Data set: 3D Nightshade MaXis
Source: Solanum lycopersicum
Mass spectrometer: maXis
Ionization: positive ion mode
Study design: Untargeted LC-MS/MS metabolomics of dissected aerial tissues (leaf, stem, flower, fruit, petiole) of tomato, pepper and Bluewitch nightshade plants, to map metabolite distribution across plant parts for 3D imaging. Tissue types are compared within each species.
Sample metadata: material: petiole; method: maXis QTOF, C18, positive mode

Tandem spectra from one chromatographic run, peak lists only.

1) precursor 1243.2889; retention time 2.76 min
strong (>30%): 633.140
medium (5-30%): 303.049 325.027 331.099 634.142 635.149
weak (<5%): 332.099 334.060 629.045 649.112

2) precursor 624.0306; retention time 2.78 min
strong (>30%): 622.028
medium (5-30%): 477.988 540.005
weak (<5%): 393.969 455.986 475.992 558.014 624.030

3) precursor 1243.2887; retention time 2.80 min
strong (>30%): 303.050 633.140 634.143
medium (5-30%): 304.054 331.100 334.061 485.037 631.095 635.144 649.103
weak (<5%): 325.030 332.102 347.067 377.019 419.027 487.070 519.026 629.046 634.224 636.155 650.115 951.142

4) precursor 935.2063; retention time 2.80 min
strong (>30%): 303.049
medium (5-30%): 129.056 143.004 158.997 182.994 185.011 201.007 219.018 257.032 304.055 325.067 334.059 377.014 395.027 401.012 479.109 485.037 503.042 521.059 631.092 649.101 650.110

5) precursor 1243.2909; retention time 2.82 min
strong (>30%): 633.140
medium (5-30%): 303.049 331.101 629.049 634.143 635.147 649.101
weak (<5%): 325.032 332.105 476.076 487.083 630.124 631.093 650.109 951.115

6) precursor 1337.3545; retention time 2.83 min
strong (>30%): 287.055 303.049
medium (5-30%): 133.052 279.109 288.057 304.051 449.103 465.097
weak (<5%): 129.054

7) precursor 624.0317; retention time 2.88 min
strong (>30%): 622.028
medium (5-30%): 540.005
weak (<5%): 393.970 413.978 455.987 475.992 477.988 541.006 558.014 624.030

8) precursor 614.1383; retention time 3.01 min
strong (>30%): 303.050 304.052
medium (5-30%): 201.006 219.018 255.210 287.055 288.058 325.002 331.100 414.334 435.274 576.390 577.385
weak (<5%): 415.339 487.059

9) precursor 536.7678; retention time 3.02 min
strong (>30%): 527.762 528.264
medium (5-30%): 112.077 161.133 414.338 432.346 457.204 457.705 458.203 528.764 529.267 536.764
weak (<5%): 133.050 145.101 147.118 167.070 456.695 461.740 479.138 526.756 527.252 529.755

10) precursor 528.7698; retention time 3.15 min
strong (>30%): 528.769
medium (5-30%): 124.112 163.060 416.354 417.359 457.204 457.704 519.255 519.761 520.263
weak (<5%): 115.043 127.040 145.048 146.054 147.122 159.116 161.134 255.210 456.197 456.697 518.758 520.763

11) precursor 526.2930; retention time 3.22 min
strong (>30%): 145.051 416.350 457.205 519.764 520.263
medium (5-30%): 97.029 115.040 127.042 133.051 147.119 161.133 163.060 255.211 256.212 273.219 295.102 417.355 432.346 457.708 458.208 462.747 520.763

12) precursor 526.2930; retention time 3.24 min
strong (>30%): 145.052 163.063 416.351 417.353 457.205 519.766 520.265
medium (5-30%): 97.028 115.040 127.042 161.134 253.192 255.210 256.218 273.220 289.050 430.331 432.344 435.277 457.707 458.211 463.247

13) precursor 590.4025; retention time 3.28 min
strong (>30%): 570.378 588.387 590.401
medium (5-30%): 134.098 136.113 161.134 255.211 435.272 571.379 572.386 576.387
weak (<5%): 137.114 140.107 159.120 209.153 256.215 436.280 561.379 564.382 573.395

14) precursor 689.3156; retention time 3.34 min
strong (>30%): 689.315
medium (5-30%): 145.053 163.041 220.099 222.111 263.175 382.126 404.193 423.086 464.719 470.226 555.121 578.402 671.317 672.299
weak (<5%): 191.070 221.109 293.187 308.160 329.085 528.280 618.246

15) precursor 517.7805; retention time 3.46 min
strong (>30%): 416.354
medium (5-30%): 127.041 145.051 163.062 255.212 417.356
weak (<5%): 97.030 115.041 133.052 161.134 241.071 259.082 273.222 295.104 418.359

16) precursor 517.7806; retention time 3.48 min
strong (>30%): 416.353
medium (5-30%): 115.041 127.041 145.051 163.061 255.212 417.356
weak (<5%): 97.030 133.051 161.134 241.071 259.081 273.221 295.103 418.359 435.273

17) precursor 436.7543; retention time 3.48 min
strong (>30%): 416.353
medium (5-30%): 145.051 417.356
weak (<5%): 97.030 115.041 127.041 161.134 163.061 255.212 273.222 398.342 418.359

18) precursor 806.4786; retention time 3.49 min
strong (>30%): 578.404 579.409
medium (5-30%): 255.211 256.215 273.222 416.353 528.769 580.408
weak (<5%): 114.093 124.113 127.115 145.050 161.133 417.354 435.274 560.393 561.398

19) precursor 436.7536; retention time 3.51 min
strong (>30%): 416.353
medium (5-30%): 145.050 163.062 255.212 417.355 418.359
weak (<5%): 97.030 115.040 127.041 161.135 273.223 398.340

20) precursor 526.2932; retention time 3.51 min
strong (>30%): 145.051 416.353 457.206 457.707 519.767 520.264
medium (5-30%): 97.030 115.040 127.041 133.051 161.134 163.061 255.212 256.214 358.172 358.840 417.355 447.744 458.208 462.749 479.137 520.765

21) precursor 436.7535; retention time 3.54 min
strong (>30%): 416.352
medium (5-30%): 145.051 163.061 255.210 273.223 417.355 418.358
weak (<5%): 97.029 115.039 126.129 127.040 147.118 161.133 256.216 391.133 398.342 414.332

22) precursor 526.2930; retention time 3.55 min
strong (>30%): 145.051 416.351 417.355 457.204 457.706 519.765 520.264
medium (5-30%): 97.030 114.093 115.040 126.128 127.041 147.119 161.134 163.061 255.211 273.222 358.169 458.208 462.749 479.137 520.764

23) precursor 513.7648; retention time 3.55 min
strong (>30%): 416.352 513.766
medium (5-30%): 145.051 161.134 417.358 442.199 504.759 505.256
weak (<5%): 97.030 107.088 115.041 127.041 147.117 163.061 211.060 255.211 273.221 398.337 414.339 442.701 443.201 449.123

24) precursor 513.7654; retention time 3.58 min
strong (>30%): 416.351 513.763
medium (5-30%): 115.039 127.040 133.050 145.052 161.135 163.061 173.132 255.210 259.080 398.337 414.339 417.356 442.199 442.702 504.761 505.259 505.754
weak (<5%): 241.071 273.223 506.254

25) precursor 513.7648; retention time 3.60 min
strong (>30%): 416.352 513.765
medium (5-30%): 97.030 115.041 127.042 133.050 145.050 161.132 163.060 241.070 255.212 273.223 414.332 417.353 435.272 442.202 442.702 504.756 505.251 505.754

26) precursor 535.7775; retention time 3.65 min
strong (>30%): 535.778
medium (5-30%): 145.050 416.350 430.365 457.207 457.711 526.773 527.273 527.776 533.761 534.267
weak (<5%): 133.106 161.131

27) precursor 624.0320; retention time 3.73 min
strong (>30%): 622.029
medium (5-30%): 477.988 540.005
weak (<5%): 331.954 351.959 393.971 413.977 455.987 475.991 558.013 624.033

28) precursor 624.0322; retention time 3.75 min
strong (>30%): 622.029
medium (5-30%): 540.005
weak (<5%): 331.953 393.971 415.972 455.985 475.991 477.989 558.015 624.030

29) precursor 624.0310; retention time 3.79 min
strong (>30%): 622.029
medium (5-30%): 477.989 540.004
weak (<5%): 331.954 393.969 413.976 415.970 455.987 475.993 558.015 624.032

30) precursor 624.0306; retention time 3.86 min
strong (>30%): 622.029
medium (5-30%): 477.988 540.005
weak (<5%): 393.970 415.972 455.986 475.993 558.016 624.032

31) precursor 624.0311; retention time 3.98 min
strong (>30%): 622.029
medium (5-30%): 477.987 540.004 558.015
weak (<5%): 331.953 393.970 413.975 415.972 455.986 475.993 624.032

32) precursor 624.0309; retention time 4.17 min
strong (>30%): 622.029
medium (5-30%): 477.988 540.006
weak (<5%): 393.970 455.986 475.992 558.015 624.033

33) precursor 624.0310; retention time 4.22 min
strong (>30%): 622.029
medium (5-30%): 477.989 540.005 558.014
weak (<5%): 393.971 415.972 455.985 475.993

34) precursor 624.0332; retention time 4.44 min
strong (>30%): 622.029
medium (5-30%): 477.989 540.005
weak (<5%): 331.953 393.970 413.977 455.986 475.993 558.015

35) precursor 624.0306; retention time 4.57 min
strong (>30%): 622.029
medium (5-30%): 540.005
weak (<5%): 331.953 393.970 413.976 415.970 455.987 475.993 477.989 558.015

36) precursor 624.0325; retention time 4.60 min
strong (>30%): 622.029
medium (5-30%): 477.987 540.005
weak (<5%): 331.952 393.970 415.972 455.987 475.993 558.015 624.032

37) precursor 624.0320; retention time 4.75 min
strong (>30%): 622.028
medium (5-30%): 477.988 540.004
weak (<5%): 331.953 393.970 455.986 475.991 558.015 624.032

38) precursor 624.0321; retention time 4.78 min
strong (>30%): 622.029
medium (5-30%): 477.987 540.005 558.014
weak (<5%): 393.971 413.976 415.972 455.986 475.993 624.035

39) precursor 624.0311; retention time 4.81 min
strong (>30%): 622.029
medium (5-30%): 477.988 540.004
weak (<5%): 393.970 415.973 455.987 475.992 558.016 624.031

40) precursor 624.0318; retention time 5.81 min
strong (>30%): 622.029
medium (5-30%): 477.988 540.005
weak (<5%): 331.952 393.971 413.976 415.972 455.987 475.992 558.017 624.033

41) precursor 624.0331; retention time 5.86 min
strong (>30%): 622.029
medium (5-30%): 477.988 540.005
weak (<5%): 331.955 393.970 415.973 455.988 475.992 558.015 624.033

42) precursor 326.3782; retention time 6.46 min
strong (>30%): 326.379
medium (5-30%): 186.223

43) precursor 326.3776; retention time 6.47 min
strong (>30%): 326.378
medium (5-30%): 186.221

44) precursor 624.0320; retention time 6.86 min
strong (>30%): 622.029
medium (5-30%): 540.005
weak (<5%): 331.955 393.970 415.974 455.986 475.994 477.989 558.017

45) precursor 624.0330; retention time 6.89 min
strong (>30%): 622.029
medium (5-30%): 477.988 540.005 558.016
weak (<5%): 393.971 413.976 415.972 455.986 475.993 541.008 624.032

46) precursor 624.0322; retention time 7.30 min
strong (>30%): 622.028
medium (5-30%): 477.988 540.004
weak (<5%): 393.971 415.970 455.986 475.991 558.018 624.031

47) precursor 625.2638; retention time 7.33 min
strong (>30%): 622.027 623.030
medium (5-30%): 331.955 393.968 475.991 477.988 538.254 540.006 625.265
weak (<5%): 290.924 351.959 413.975 415.974 416.972 455.988 476.991 478.987 493.260 541.010 558.015 559.013 565.239

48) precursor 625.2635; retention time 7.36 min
strong (>30%): 622.029 623.030
medium (5-30%): 477.990 540.004 541.007 558.015
weak (<5%): 290.926 291.938 333.951 393.974 395.962 413.977 415.971 455.986 475.994 476.989 625.266

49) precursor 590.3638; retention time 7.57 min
strong (>30%): 533.253
medium (5-30%): 216.137 459.220 460.223 461.234 487.245 492.248 505.217 530.346 531.238 532.237 534.256 565.279 590.366

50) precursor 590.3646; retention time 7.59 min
strong (>30%): 533.254
medium (5-30%): 447.218 460.222 461.230 505.222 519.242 534.255 564.236 565.277 575.260
weak (<5%): 431.185 459.220 462.231 492.251 506.228 518.232 532.223 547.264 550.257 566.284 578.255 590.362

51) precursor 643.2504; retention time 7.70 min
strong (>30%): 643.252
medium (5-30%): 537.226 599.316

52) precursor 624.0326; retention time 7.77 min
strong (>30%): 622.029
medium (5-30%): 477.989 540.005 558.016
weak (<5%): 393.969 415.971 455.986 475.990 541.007 624.031

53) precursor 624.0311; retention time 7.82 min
strong (>30%): 622.029
medium (5-30%): 540.004
weak (<5%): 331.953 393.970 413.977 415.974 455.987 475.992 477.988 558.016 561.248 621.266 624.033

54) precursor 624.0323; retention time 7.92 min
strong (>30%): 622.029
medium (5-30%): 540.005 558.016
weak (<5%): 393.970 413.976 415.972 455.986 475.993 477.988

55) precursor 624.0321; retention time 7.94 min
strong (>30%): 622.029
medium (5-30%): 477.988 540.004
weak (<5%): 331.952 393.970 455.986 475.993 558.015

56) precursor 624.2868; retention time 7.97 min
strong (>30%): 622.029
medium (5-30%): 477.987 540.005 558.016
weak (<5%): 393.971 413.976 415.973 455.986 475.993 545.253 605.273 624.289

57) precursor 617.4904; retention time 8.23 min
strong (>30%): 393.967 455.982 477.986 540.003 558.015
medium (5-30%): 289.941 475.994

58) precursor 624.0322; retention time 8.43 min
strong (>30%): 622.029
medium (5-30%): 540.005
weak (<5%): 331.954 393.970 415.971 455.985 475.993 477.988 558.015 624.032

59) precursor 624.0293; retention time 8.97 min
strong (>30%): 622.029
medium (5-30%): 477.989 540.005
weak (<5%): 393.970 455.986 475.992 558.014 624.031

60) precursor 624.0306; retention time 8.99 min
strong (>30%): 622.029
medium (5-30%): 477.987 540.004
weak (<5%): 393.970 413.976 415.972 455.986 475.991 558.015 624.031

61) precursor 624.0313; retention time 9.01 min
strong (>30%): 622.029
medium (5-30%): 540.004
weak (<5%): 331.952 393.971 413.976 415.972 455.986 475.993 477.988 558.015

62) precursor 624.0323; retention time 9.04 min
strong (>30%): 622.029
medium (5-30%): 477.989 540.006
weak (<5%): 331.954 351.960 393.970 413.976 415.971 455.987 475.992 558.015 624.029

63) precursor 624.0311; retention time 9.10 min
strong (>30%): 622.029
medium (5-30%): 477.989 540.006 558.017
weak (<5%): 331.953 351.960 393.972 413.978 415.973 455.987 475.994 541.007 624.035
